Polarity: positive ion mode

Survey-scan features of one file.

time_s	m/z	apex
1061	938.693	4.3e1
1061	679.634	3.9e1
1061	1142.632	3.4e1
1061	555.506	2.1e1
1062	1278.585	2.7e1
1062	941.667	1.5e1
1062	1006.668	4.3e1
1062	666.763	4.1e1
1062	273.153	3.9e1
1062	1421.663	2.9e1
1062	1043.710	2.7e1
1062	909.719	2.5e1
1062	722.349	2.2e1
1063	1142.611	4.0e1
1063	601.490	3.9e1
1063	823.454	3.2e1
1063	242.913	3.1e1
1063	533.436	2.6e1
1063	639.495	2.6e1
1063	754.640	2.2e1
1063	1385.578	1.5e1
1063	617.519	5.1e1
1063	728.647	4.2e1
1063	600.504	3.9e1
1063	586.490	3.1e1
1063	526.495	3.0e1
1063	583.565	2.8e1
1063	1222.632	2.7e1
1063	518.426	2.3e1
1063	1382.601	2.1e1
1063	294.930	1.8e1
1064	642.538	5.0e1
1064	673.565	4.4e1
1064	521.443	2.9e1
1064	523.466	2.7e1
1064	545.440	2.5e1
1064	1346.569	2.2e1
1064	525.484	2.1e1
1064	441.271	5.0e1
1064	456.807	1.4e1
1065	665.607	4.3e1
1065	641.519	4.1e1
1065	977.685	2.9e1
1065	1317.610	1.3e1
1065	579.514	5.2e1
1065	708.625	5.1e1
1065	643.531	4.6e1
1065	575.479	4.0e1
1065	684.565	3.9e1
1065	561.471	3.7e1
1065	413.251	3.7e1
1065	535.458	3.6e1
1065	573.462	3.0e1
1065	902.653	2.4e1
1065	496.442	2.3e1
1065	338.323	2.3e1
1066	704.636	5.5e1
1066	645.552	5.4e1
1066	538.482	5.4e1
1066	619.538	5.2e1
1066	614.500	4.1e1
1066	598.571	3.5e1
1066	549.470	3.2e1
1066	631.538	5.2e1
1066	567.517	5.1e1
1066	659.568	4.8e1
1066	589.486	4.1e1
1066	703.578	3.5e1
1066	537.473	3.4e1
1067	617.528	4.8e1
1067	520.444	3.5e1
1067	197.971	2.0e1
1068	548.473	4.0e1
1068	671.568	3.0e1
1068	639.598	2.7e1
1069	313.886	5.0e1
1069	375.770	4.8e1
1069	102.512	4.1e1
1070	360.794	4.7e1
1070	158.004	2.6e1
1070	178.988	4.5e1
1070	138.975	3.9e1
1070	439.761	2.8e1
1071	169.975	5.1e1
1071	358.796	5.0e1
1071	137.965	4.1e1
1071	124.960	3.2e1
1071	112.965	4.7e1
1071	171.990	4.2e1
1072	426.731	2.4e1
1072	139.471	2.2e1
1072	414.718	1.7e1
1072	525.641	1.4e1
1072	211.889	1.5e1
1073	342.796	4.2e1
1073	137.969	3.4e1
1073	315.793	2.8e1
1073	214.883	2.5e1
1073	314.800	3.3e1
1073	459.714	1.7e1
1074	217.858	3.7e1
1074	174.953	3.1e1
1074	526.641	2.3e1
1074	425.734	5.4e1
1074	156.968	4.5e1
1074	131.932	4.3e1
1074	126.965	3.6e1
1075	475.691	1.6e1
1075	129.954	1.5e1
1075	520.663	1.3e1
1075	262.847	3.0e1
1075	127.970	1.7e1
1075	167.982	1.5e1
1076	156.964	4.5e1
1076	453.755	3.7e1
1076	479.673	2.2e1
1076	143.964	3.5e1
1077	110.526	3.0e1
1077	287.874	2.3e1
1077	508.678	1.8e1
1077	110.522	3.3e1
1077	109.025	1.9e1
1078	163.991	1.3e1
1078	414.719	4.8e1
1078	149.954	3.3e1
1078	144.981	2.7e1
1078	146.975	2.3e1
1078	127.459	1.6e1
1078	422.758	1.5e1
1078	136.465	1.3e1
1079	412.740	1.6e1
1079	180.987	1.2e1
1079	185.958	4.3e1
1079	350.845	2.9e1
1079	405.765	2.2e1
1079	531.677	1.6e1
1079	459.709	1.4e1
1079	206.431	1.2e1
1079	124.964	9.1e0
1080	133.971	3.3e1
1080	455.738	2.4e1
1080	155.992	2.1e1
1080	134.475	1.4e1
1080	151.960	9.5e0
1080	174.455	7.6e0
1080	210.920	5.5e1
1080	309.829	3.5e1
1080	115.967	3.2e1
1080	117.938	2.4e1
1081	410.743	2.5e1
1081	138.991	1.7e1
1081	187.957	1.4e1
1081	148.470	1.3e1
1081	426.720	1.1e1
1081	208.926	1.0e1
1081	502.722	9.1e0
1081	144.985	3.2e1
1081	131.972	2.5e1
1081	249.384	2.2e1
1081	344.824	5.4e0
1082	574.642	1.1e1
1082	206.427	1.1e1
1082	303.868	3.9e1
1082	185.962	3.4e1
1082	110.522	2.0e1
1082	155.983	1.8e1
1082	472.739	9.1e0
1082	252.950	8.1e0
1082	148.964	6.1e0
1082	122.966	5.2e0
1083	310.836	4.5e1
1083	386.805	3.3e1
1083	335.854	1.2e1
1083	241.386	1.6e1
1083	300.884	1.3e1
1083	557.660	8.1e0
1083	411.732	8.1e0
1084	405.778	1.1e1
1084	537.665	1.1e1
1084	655.595	8.1e0
1084	165.448	4.5e1
1084	136.463	1.0e1
1085	169.979	2.7e1
1085	336.844	1.8e1
1085	125.473	2.0e1
1085	151.954	7.1e0
1086	249.380	1.4e1
1086	138.993	1.1e1
1086	238.921	9.1e0
1087	156.971	3.1e1
1087	127.455	1.3e1
1087	173.950	1.1e1
1087	125.967	8.1e0
1087	576.618	1.2e1
1087	428.748	5.1e0
1088	275.875	3.4e1
1088	408.758	3.2e1
1088	256.878	1.3e1
1088	480.684	9.3e0
1088	236.937	1.8e1
